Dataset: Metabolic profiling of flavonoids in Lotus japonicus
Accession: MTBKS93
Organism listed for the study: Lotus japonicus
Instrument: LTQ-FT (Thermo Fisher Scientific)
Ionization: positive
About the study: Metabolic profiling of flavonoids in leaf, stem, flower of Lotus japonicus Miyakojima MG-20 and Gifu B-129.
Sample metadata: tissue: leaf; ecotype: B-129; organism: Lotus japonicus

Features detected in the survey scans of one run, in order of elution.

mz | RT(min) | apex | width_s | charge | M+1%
763.2651 | 36.14 | 1.3e4 | 23 | - | -
559.1452 | 36.14 | 8.4e3 | 26 | - | -
229.1411 | 36.14 | 6.6e3 | 30 | - | -
932.6545 | 36.20 | 2.5e4 | 33 | - | -
1127.3365 | 36.20 | 2.1e4 | 26 | - | -
762.9919 | 36.20 | 1.9e4 | 26 | - | -
983.7607 | 36.20 | 1.6e4 | 19 | - | -
812.4211 | 36.20 | 1.0e4 | 15 | - | -
624.1933 | 36.26 | 2.4e4 | 30 | - | -
839.1895 | 36.26 | 2.1e4 | 23 | - | -
1048.7359 | 36.26 | 2.0e4 | 23 | - | -
599.1378 | 36.26 | 1.4e4 | 41 | - | -
629.1488 | 36.26 | 1.1e4 | 23 | - | -
349.0887 | 36.32 | 3.0e4 | 11 | - | -
932.4329 | 36.32 | 3.0e4 | 26 | - | -
378.0305 | 36.32 | 2.1e4 | 19 | - | -
661.1449 | 36.32 | 1.9e4 | 19 | - | -
589.1563 | 36.32 | 8.0e3 | 19 | - | -
1123.7989 | 36.32 | 7.4e3 | 142 | - | -
595.1858 | 36.32 | 6.9e3 | 19 | - | -
344.1342 | 36.39 | 3.1e4 | 15 | - | -
297.0956 | 36.39 | 2.8e4 | 24 | - | -
987.2456 | 36.39 | 2.7e4 | 15 | - | -
309.0969 | 36.39 | 2.1e4 | 15 | - | -
405.2084 | 36.39 | 2.0e4 | 208 | - | -
405.4592 | 36.39 | 1.4e4 | 22 | - | -
1126.6439 | 36.39 | 1.4e4 | 38 | - | -
741.2744 | 36.39 | 1.2e4 | 19 | - | -
551.3431 | 36.39 | 9.1e3 | 156 | - | -
224.7347 | 36.39 | 7.4e3 | 49 | - | -
375.2266 | 36.39 | 7.1e3 | 22 | - | -
281.1737 | 36.39 | 6.9e3 | 22 | - | -
1123.5505 | 36.39 | 5.9e3 | 33 | - | -
494.1261 | 36.45 | 3.1e4 | 19 | - | -
839.2907 | 36.45 | 3.1e4 | 30 | - | -
319.0761 | 36.45 | 2.9e4 | 22 | - | -
810.3930 | 36.45 | 2.8e4 | 447 | - | -
304.6415 | 36.45 | 2.6e4 | 65 | 2 | 57
374.5654 | 36.45 | 2.6e4 | 119 | - | -
376.0335 | 36.45 | 2.5e4 | 19 | - | -
1019.2669 | 36.45 | 2.3e4 | 18 | - | -
1123.7423 | 36.45 | 1.8e4 | 71 | - | -
563.3452 | 36.45 | 1.1e4 | 40 | - | -
203.0954 | 36.45 | 1.0e4 | 37 | - | -
1123.6066 | 36.52 | 2.9e4 | 157 | 1 | 72
667.1620 | 36.52 | 2.1e4 | 15 | - | -
207.1591 | 36.52 | 1.1e4 | 52 | - | -
280.9200 | 36.52 | 9.7e3 | 136 | - | -
609.2582 | 36.52 | 7.9e3 | 31 | - | -
203.0944 | 36.52 | 6.2e3 | 52 | - | -
294.2640 | 36.57 | 1.9e4 | 25 | - | -
561.8580 | 36.57 | 8.8e3 | 114 | 2 | 75
1110.6669 | 36.67 | 2.0e4 | 74 | - | -
224.1856 | 36.67 | 1.3e4 | 26 | - | -
579.1282 | 36.67 | 1.3e4 | 11 | - | -
1101.6275 | 36.67 | 1.2e4 | 52 | - | -
281.1707 | 36.67 | 9.7e3 | 83 | - | -
580.2014 | 36.71 | 1.4e4 | 22 | - | -
290.0931 | 36.71 | 1.3e4 | 27 | - | -
241.7417 | 36.71 | 1.1e4 | 16 | - | -
579.1206 | 36.71 | 7.1e3 | 25 | - | -
1158.3387 | 36.74 | 2.4e4 | 29 | - | -
1163.4031 | 36.74 | 2.4e4 | 18 | 1 | 55
290.5877 | 36.74 | 1.8e4 | 18 | - | -
1303.3934 | 36.74 | 1.7e4 | 20 | - | -
435.6443 | 36.74 | 1.3e4 | 11 | - | -
241.7454 | 36.74 | 1.3e4 | 16 | - | -
216.5562 | 36.78 | 2.7e4 | 20 | 2 | 28
362.6116 | 36.78 | 2.6e4 | 20 | 2 | 71
1326.3797 | 36.78 | 1.8e4 | 18 | - | -
433.1023 | 36.78 | 1.4e4 | 25 | - | -
380.0277 | 36.78 | 1.3e4 | 31 | - | -
579.2119 | 36.78 | 1.2e4 | 29 | - | -
579.2198 | 36.78 | 1.0e4 | 20 | - | -
363.1138 | 36.78 | 1.0e4 | 22 | - | -
377.0367 | 36.78 | 6.3e3 | 20 | - | -
747.2112 | 36.82 | 1.8e4 | 18 | - | -
241.7439 | 36.82 | 1.2e4 | 16 | - | -
579.1987 | 36.86 | 2.5e4 | 27 | - | -
562.8494 | 36.86 | 2.1e4 | 34 | - | -
871.2615 | 36.86 | 1.5e4 | 20 | - | -
1176.7615 | 36.86 | 1.1e4 | 18 | - | -
580.1375 | 36.86 | 8.7e3 | 22 | - | -
289.5917 | 36.89 | 2.1e4 | 29 | - | -
216.5546 | 36.89 | 1.5e4 | 20 | - | -
381.0358 | 36.89 | 1.2e4 | 49 | - | -
1124.7870 | 36.89 | 7.1e3 | 20 | - | -
393.1045 | 36.89 | 6.2e3 | 16 | - | -
580.1325 | 36.89 | 6.0e3 | 21 | - | -
579.2436 | 36.89 | 5.5e3 | 20 | - | -
374.5653 | 36.93 | 2.4e4 | 134 | 3 | 80
1124.6125 | 36.93 | 2.0e4 | 65 | - | -
579.2023 | 36.93 | 2.0e4 | 18 | - | -
589.6509 | 36.93 | 1.7e4 | 23 | 2 | 47
1102.6333 | 36.93 | 5.9e3 | 20 | - | -
889.1770 | 36.97 | 1.5e4 | 20 | - | -
575.1760 | 36.97 | 1.3e4 | 16 | - | -
1177.2651 | 36.97 | 1.2e4 | 20 | - | -
393.1082 | 36.97 | 6.9e3 | 14 | - | -
588.4067 | 36.97 | 6.7e3 | 14 | - | -
949.2614 | 37.01 | 2.0e4 | 24 | - | -
1211.2551 | 37.01 | 1.8e4 | 16 | 1 | 62
601.1413 | 37.01 | 1.4e4 | 35 | - | -
1099.4986 | 37.01 | 1.2e4 | 14 | - | -
300.5773 | 37.01 | 8.9e3 | 11 | - | -
300.5786 | 37.01 | 8.1e3 | 16 | - | -
588.1554 | 37.01 | 7.4e3 | 16 | - | -
610.2136 | 37.04 | 2.2e4 | 23 | - | -
887.1995 | 37.04 | 1.2e4 | 20 | 2 | 87
443.8643 | 37.04 | 6.7e3 | 11 | - | -
859.9092 | 37.08 | 1.2e4 | 16 | - | -
1187.4443 | 37.08 | 1.2e4 | 16 | - | -
271.1849 | 37.08 | 1.1e4 | 9 | - | -
203.0946 | 37.08 | 5.0e3 | 54 | - | -
609.1820 | 37.12 | 1.1e4 | 14 | - | -
615.1693 | 37.12 | 1.1e4 | 18 | - | -
229.1411 | 37.12 | 1.1e4 | 24 | - | -
305.1394 | 37.12 | 6.5e3 | 37 | - | -
1037.3050 | 37.16 | 2.2e4 | 10 | - | -
805.2166 | 37.16 | 2.2e4 | 14 | 1 | 42
581.1502 | 37.16 | 1.2e4 | 12 | - | -
858.3773 | 37.16 | 1.1e4 | 22 | - | -
267.2361 | 37.16 | 7.4e3 | 22 | - | -
570.8273 | 37.16 | 6.7e3 | 37 | - | -
224.7340 | 37.16 | 4.0e3 | 22 | - | -
294.2640 | 37.20 | 2.0e4 | 42 | - | -
786.3024 | 37.20 | 1.4e4 | 10 | - | -
734.3020 | 37.20 | 1.3e4 | 22 | 1 | 43
405.2033 | 37.20 | 9.3e3 | 56 | - | -
281.1709 | 37.20 | 8.4e3 | 47 | - | -
224.1857 | 37.24 | 1.3e4 | 36 | - | -
453.1735 | 37.24 | 1.2e4 | 42 | - | -
608.2853 | 37.24 | 8.8e3 | 21 | - | -
699.2654 | 37.28 | 1.6e4 | 28 | - | -
540.9471 | 37.28 | 1.1e4 | 37 | - | -
594.1823 | 37.28 | 1.0e4 | 11 | - | -
203.0953 | 37.28 | 6.5e3 | 58 | - | -
644.3138 | 37.33 | 1.5e4 | 15 | - | -
983.3413 | 37.33 | 1.1e4 | 13 | - | -
739.2584 | 37.33 | 8.1e3 | 20 | - | -
367.2372 | 37.33 | 5.8e3 | 44 | - | -
405.7098 | 37.33 | 5.1e3 | 37 | - | -
659.2534 | 37.37 | 2.2e4 | 10 | - | -
649.2684 | 37.37 | 1.5e4 | 15 | - | -
654.2978 | 37.37 | 1.4e4 | 17 | - | -
1123.5338 | 37.37 | 5.2e3 | 35 | - | -
235.1805 | 37.44 | 3.1e4 | 35 | - | -
1118.6823 | 37.44 | 2.1e4 | 105 | - | -
637.2713 | 37.44 | 1.5e4 | 14 | - | -
811.3962 | 37.44 | 1.3e4 | 22 | - | -
378.1363 | 37.44 | 1.3e4 | 15 | - | -
1141.6590 | 37.44 | 7.5e3 | 73 | - | -
1120.6869 | 37.44 | 4.8e3 | 35 | - | -
561.8775 | 37.44 | 3.7e3 | 18 | - | -
378.0301 | 37.50 | 2.2e4 | 17 | - | -
640.2098 | 37.50 | 1.1e4 | 23 | - | -
1123.7971 | 37.50 | 5.8e3 | 33 | - | -
667.2983 | 37.56 | 2.2e4 | 14 | - | -
853.4687 | 37.56 | 2.0e4 | 41 | - | -
354.1762 | 37.56 | 1.8e4 | 18 | - | -
405.2113 | 37.56 | 1.1e4 | 37 | - | -
349.0859 | 37.56 | 8.3e3 | 32 | - | -
235.1780 | 37.56 | 7.9e3 | 24 | - | -
561.8659 | 37.56 | 5.3e3 | 46 | - | -
224.7349 | 37.56 | 5.0e3 | 74 | - | -
563.3377 | 37.56 | 4.7e3 | 32 | - | -
562.8358 | 37.62 | 1.7e4 | 220 | - | -
948.2977 | 37.62 | 1.5e4 | 32 | - | -
559.3523 | 37.62 | 5.9e3 | 44 | - | -
249.2019 | 37.62 | 4.8e3 | 43 | - | -
707.1280 | 37.70 | 2.4e4 | 16 | - | -
675.1900 | 37.70 | 2.1e4 | 38 | - | -
677.1669 | 37.70 | 1.8e4 | 22 | - | -
498.2925 | 37.70 | 1.5e4 | 17 | - | -
689.2800 | 37.70 | 1.5e4 | 14 | - | -
853.1674 | 37.70 | 1.3e4 | 19 | 2 | 163
509.1315 | 37.70 | 1.3e4 | 23 | - | -
1218.8071 | 37.70 | 1.1e4 | 37 | - | -
375.2257 | 37.70 | 7.1e3 | 62 | - | -
210.3185 | 37.74 | 2.8e4 | 7 | - | -
433.1070 | 37.74 | 2.2e4 | 18 | - | -
1230.5507 | 37.74 | 2.1e4 | 18 | 2 | 131
280.7590 | 37.74 | 2.1e4 | 20 | - | -
1191.3354 | 37.74 | 2.1e4 | 10 | - | -
879.2323 | 37.74 | 2.0e4 | 18 | - | -
1280.8871 | 37.74 | 2.0e4 | 10 | - | -
432.1269 | 37.74 | 1.8e4 | 14 | 2 | 33
294.2641 | 37.74 | 1.7e4 | 34 | - | -
776.0629 | 37.74 | 1.7e4 | 19 | - | -
287.7515 | 37.74 | 1.6e4 | 13 | - | -
697.1730 | 37.74 | 1.6e4 | 29 | - | -
421.6393 | 37.74 | 1.5e4 | 20 | - | -
287.7542 | 37.74 | 1.4e4 | 10 | - | -
853.8706 | 37.74 | 1.3e4 | 14 | - | -
210.5714 | 37.74 | 1.1e4 | 13 | - | -
224.1858 | 37.74 | 1.1e4 | 23 | - | -
551.3436 | 37.74 | 9.9e3 | 94 | - | -
210.5690 | 37.74 | 7.1e3 | 10 | - | -
280.9239 | 37.74 | 6.2e3 | 63 | - | -
603.6675 | 37.78 | 3.0e4 | 13 | - | -
594.1822 | 37.78 | 3.0e4 | 23 | - | -
210.3196 | 37.78 | 2.5e4 | 13 | - | -
1449.5519 | 37.78 | 2.3e4 | 15 | 1 | 85
376.0332 | 37.78 | 2.1e4 | 19 | - | -
210.3214 | 37.78 | 1.9e4 | 8 | - | -
966.2682 | 37.78 | 1.7e4 | 18 | - | -
420.6502 | 37.78 | 1.7e4 | 20 | - | -
711.2230 | 37.78 | 1.5e4 | 18 | - | -
287.7563 | 37.78 | 1.5e4 | 13 | - | -
599.1376 | 37.78 | 1.2e4 | 27 | - | -
216.5576 | 37.78 | 1.1e4 | 13 | - | -
841.1978 | 37.78 | 1.0e4 | 15 | - | -
559.8641 | 37.78 | 1.0e4 | 102 | - | -
280.9166 | 37.78 | 9.2e3 | 74 | - | -
305.1426 | 37.78 | 9.2e3 | 61 | - | -
841.3440 | 37.78 | 9.0e3 | 13 | - | -
559.3685 | 37.78 | 8.4e3 | 15 | - | -
210.5699 | 37.78 | 7.6e3 | 27 | - | -
270.1407 | 37.78 | 4.4e3 | 40 | - | -
207.1592 | 37.82 | 8.5e3 | 77 | - | -
1218.6648 | 37.82 | 7.2e3 | 22 | - | -
280.7558 | 37.82 | 4.1e3 | 22 | - | -
1104.7068 | 37.86 | 2.7e4 | 323 | - | -
250.2094 | 37.86 | 1.4e4 | 68 | - | -
210.3206 | 37.86 | 1.2e4 | 14 | - | -
460.6286 | 37.90 | 1.3e4 | 28 | - | -
367.5706 | 37.90 | 5.2e3 | 59 | - | -
376.0323 | 37.95 | 2.2e4 | 16 | - | -
374.8994 | 37.95 | 1.2e4 | 52 | - | -
391.2845 | 37.95 | 1.0e4 | 70 | - | -
327.1034 | 37.95 | 1.0e4 | 14 | - | -
1123.7818 | 37.95 | 8.0e3 | 55 | 1 | 83
853.2553 | 37.95 | 7.5e3 | 11 | - | -
405.7095 | 37.95 | 6.6e3 | 21 | - | -
667.2978 | 38.00 | 2.9e4 | 18 | 1 | 30
670.2352 | 38.00 | 1.6e4 | 47 | - | -
635.1982 | 38.00 | 1.2e4 | 13 | - | -
654.2401 | 38.12 | 1.6e4 | 17 | - | -
619.2028 | 38.12 | 1.2e4 | 13 | - | -
635.2896 | 38.12 | 8.0e3 | 27 | - | -
560.3678 | 38.12 | 4.8e3 | 30 | - | -
294.2640 | 38.16 | 2.1e4 | 25 | - | -
540.6128 | 38.16 | 1.9e4 | 71 | - | -
374.8995 | 38.16 | 1.7e4 | 26 | 3 | 37
821.4068 | 38.16 | 1.3e4 | 54 | - | -
920.2553 | 38.16 | 1.2e4 | 18 | - | -
378.0475 | 38.16 | 5.2e3 | 25 | - | -
552.3539 | 38.16 | 5.1e3 | 24 | - | -
1121.7335 | 38.23 | 1.3e4 | 98 | - | -
250.2093 | 38.23 | 7.0e3 | 15 | - | -
1109.6204 | 38.23 | 3.8e3 | 25 | - | -
624.1931 | 38.29 | 2.8e4 | 19 | - | -
570.3255 | 38.29 | 1.5e4 | 48 | - | -
629.1482 | 38.29 | 1.5e4 | 19 | - | -
650.2666 | 38.29 | 1.1e4 | 15 | - | -
1066.7105 | 38.29 | 7.2e3 | 29 | - | -
281.1675 | 38.29 | 5.6e3 | 63 | - | -
235.1804 | 38.35 | 3.0e4 | 19 | - | -
373.2226 | 38.35 | 1.7e4 | 19 | - | -
380.0417 | 38.35 | 4.0e3 | 33 | - | -
267.2361 | 38.42 | 1.1e4 | 27 | - | -
281.1703 | 38.42 | 7.9e3 | 66 | - | -
1125.6128 | 38.42 | 6.6e3 | 33 | - | -
559.3543 | 38.42 | 6.6e3 | 90 | - | -
375.2261 | 38.42 | 5.9e3 | 63 | - | -
224.7347 | 38.42 | 5.6e3 | 124 | - | -
270.1378 | 38.42 | 4.3e3 | 45 | - | -
377.0340 | 38.42 | 3.8e3 | 23 | - | -
1139.6528 | 38.48 | 2.7e4 | 126 | 1 | 68
304.6411 | 38.48 | 2.6e4 | 112 | - | -
1146.7558 | 38.48 | 1.9e4 | 31 | 1 | 67
405.2083 | 38.48 | 1.7e4 | 80 | 2 | 37
374.8997 | 38.48 | 1.3e4 | 27 | - | -
695.3229 | 38.48 | 8.7e3 | 27 | - | -
1105.7111 | 38.48 | 7.1e3 | 59 | - | -
382.0297 | 38.48 | 6.4e3 | 57 | - | -
1119.6847 | 38.54 | 1.6e4 | 92 | 1 | 34
250.2092 | 38.54 | 1.0e4 | 15 | - | -
405.2036 | 38.54 | 9.4e3 | 69 | 2 | 68
272.1913 | 38.54 | 8.1e3 | 30 | - | -
1124.7930 | 38.54 | 5.1e3 | 31 | - | -
378.0306 | 38.61 | 2.4e4 | 31 | - | -
570.8277 | 38.61 | 1.3e4 | 27 | - | -
1123.5498 | 38.61 | 5.9e3 | 64 | - | -
266.2303 | 38.67 | 1.5e4 | 27 | - | -
1161.0897 | 38.67 | 1.4e4 | 23 | - | -
442.1417 | 38.67 | 1.3e4 | 15 | - | -
309.9978 | 38.67 | 7.4e3 | 48 | - | -
559.3678 | 38.67 | 7.0e3 | 24 | 2 | 106
459.2229 | 38.74 | 1.8e4 | 14 | - | -
294.2640 | 38.74 | 1.6e4 | 39 | - | -
812.4226 | 38.74 | 1.2e4 | 42 | - | -
1088.6870 | 38.74 | 6.6e3 | 19 | - | -
810.3762 | 38.74 | 4.7e3 | 44 | - | -
333.6494 | 38.80 | 2.1e4 | 13 | - | -
453.1736 | 38.80 | 1.1e4 | 13 | - | -
305.1429 | 38.80 | 9.2e3 | 69 | - | -
333.6459 | 38.80 | 8.0e3 | 16 | - | -
379.0335 | 38.80 | 5.8e3 | 38 | - | -
1123.5181 | 38.80 | 5.0e3 | 52 | - | -
1159.1892 | 38.87 | 1.8e4 | 12 | - | -
1007.3399 | 38.87 | 1.5e4 | 12 | - | -
1290.4453 | 38.87 | 1.0e4 | 26 | 1 | 93
611.2882 | 38.91 | 2.7e4 | 126 | - | -
294.5963 | 38.91 | 1.9e4 | 16 | - | -
312.1150 | 38.91 | 1.7e4 | 16 | - | -
885.1462 | 38.91 | 1.5e4 | 22 | - | -
895.1007 | 38.91 | 1.4e4 | 12 | - | -
822.3193 | 38.91 | 1.4e4 | 25 | - | -
940.3175 | 38.91 | 1.3e4 | 16 | - | -
314.5929 | 38.91 | 1.0e4 | 12 | - | -
294.5945 | 38.91 | 8.8e3 | 16 | - | -
625.2190 | 38.91 | 7.9e3 | 19 | - | -
203.0946 | 38.91 | 6.2e3 | 183 | - | -
853.1850 | 38.96 | 3.1e4 | 17 | - | -
699.1688 | 38.96 | 3.0e4 | 12 | - | -
559.1813 | 38.96 | 2.5e4 | 19 | - | -
559.1392 | 38.96 | 2.2e4 | 28 | 2 | 80
343.1755 | 38.96 | 2.0e4 | 17 | - | -
519.1990 | 38.96 | 1.9e4 | 25 | - | -
968.0780 | 38.96 | 1.8e4 | 22 | - | -
605.0884 | 38.96 | 1.3e4 | 54 | - | -
312.1169 | 38.96 | 1.3e4 | 12 | - | -
249.2035 | 38.96 | 1.3e4 | 25 | - | -
1216.4808 | 38.96 | 1.1e4 | 15 | - | -
272.1912 | 38.96 | 1.0e4 | 28 | - | -
224.1858 | 38.96 | 1.0e4 | 45 | - | -
501.1970 | 39.00 | 2.5e4 | 32 | - | -
541.1796 | 39.00 | 2.2e4 | 28 | 1 | 34
1069.5168 | 39.00 | 1.7e4 | 12 | 1 | 84
270.5938 | 39.00 | 1.2e4 | 22 | - | -
259.6045 | 39.00 | 1.1e4 | 25 | - | -
837.2132 | 39.06 | 3.0e4 | 28 | 1 | 39
967.9346 | 39.06 | 2.5e4 | 24 | - | -
536.2244 | 39.06 | 2.2e4 | 28 | - | -
846.9434 | 39.06 | 2.1e4 | 43 | 2 | 83
268.1175 | 39.06 | 1.3e4 | 29 | - | -
270.5954 | 39.06 | 1.0e4 | 29 | - | -
270.1412 | 39.06 | 7.7e3 | 58 | - | -
426.6333 | 39.06 | 7.5e3 | 13 | - | -
259.6028 | 39.06 | 7.2e3 | 28 | - | -
236.1839 | 39.06 | 6.6e3 | 52 | - | -
367.5639 | 39.06 | 5.8e3 | 113 | - | -
376.0300 | 39.06 | 5.1e3 | 46 | - | -
378.0298 | 39.11 | 2.8e4 | 19 | - | -
967.7922 | 39.11 | 2.6e4 | 22 | - | -
847.0696 | 39.11 | 2.4e4 | 32 | - | -
326.1417 | 39.11 | 1.5e4 | 20 | - | -
1101.6287 | 39.11 | 1.0e4 | 31 | - | -
626.1690 | 39.11 | 9.7e3 | 16 | - | -
268.1164 | 39.11 | 8.9e3 | 28 | - | -
207.1591 | 39.11 | 8.7e3 | 95 | - | -
551.8452 | 39.11 | 6.8e3 | 129 | - | -
1125.6114 | 39.11 | 5.9e3 | 55 | - | -
1123.7808 | 39.11 | 5.2e3 | 21 | - | -
373.2224 | 39.15 | 2.7e4 | 16 | - | -
395.2043 | 39.15 | 2.5e4 | 20 | - | -
294.2640 | 39.15 | 1.6e4 | 42 | - | -
326.1407 | 39.15 | 1.5e4 | 16 | - | -
224.1855 | 39.15 | 7.8e3 | 13 | - | -
837.1868 | 39.15 | 4.1e3 | 22 | - | -
847.1948 | 39.22 | 2.1e4 | 39 | - | -
433.1133 | 39.22 | 7.2e3 | 19 | - | -
675.2316 | 39.22 | 7.1e3 | 20 | - | -
326.1379 | 39.22 | 6.7e3 | 17 | - | -
378.0306 | 39.27 | 2.9e4 | 67 | - | -
667.2829 | 39.27 | 2.2e4 | 14 | - | -
333.6494 | 39.27 | 1.4e4 | 14 | - | -
609.2589 | 39.27 | 8.4e3 | 73 | - | -
816.9860 | 39.27 | 7.6e3 | 21 | - | -
203.0954 | 39.27 | 6.8e3 | 104 | - | -
290.3001 | 39.27 | 5.7e3 | 21 | - | -
810.3754 | 39.27 | 4.5e3 | 68 | - | -
206.0811 | 39.27 | 3.6e3 | 27 | - | -
578.1512 | 39.33 | 3.0e4 | 17 | - | -
377.0417 | 39.33 | 2.6e4 | 137 | - | -
615.0444 | 39.33 | 2.1e4 | 26 | - | -
304.6383 | 39.33 | 2.1e4 | 237 | 2 | 54
550.8416 | 39.33 | 1.6e4 | 402 | - | -
879.1052 | 39.33 | 1.6e4 | 22 | - | -
298.0923 | 39.33 | 1.2e4 | 21 | - | -
439.5656 | 39.33 | 1.2e4 | 17 | 2 | 63
894.0953 | 39.33 | 1.2e4 | 14 | - | -
895.1011 | 39.33 | 1.2e4 | 17 | - | -
290.0493 | 39.33 | 9.0e3 | 14 | - | -
290.0463 | 39.33 | 5.6e3 | 14 | - | -
376.0117 | 39.33 | 5.4e3 | 25 | - | -
729.2764 | 39.39 | 2.0e4 | 21 | - | -
417.0384 | 39.39 | 2.0e4 | 28 | - | -
764.3135 | 39.39 | 1.8e4 | 21 | - | -
497.2002 | 39.39 | 1.8e4 | 19 | - | -
405.2087 | 39.39 | 1.4e4 | 43 | - | -
303.0478 | 39.39 | 1.1e4 | 25 | - | -
814.9895 | 39.39 | 1.1e4 | 17 | - | -
1101.7561 | 39.39 | 5.9e3 | 21 | - | -
769.2689 | 39.45 | 2.1e4 | 15 | - | -
603.0934 | 39.45 | 1.0e4 | 25 | - | -
562.3597 | 39.45 | 8.3e3 | 117 | - | -
949.4812 | 39.52 | 1.6e4 | 23 | - | -
1275.6014 | 39.52 | 1.5e4 | 19 | - | -
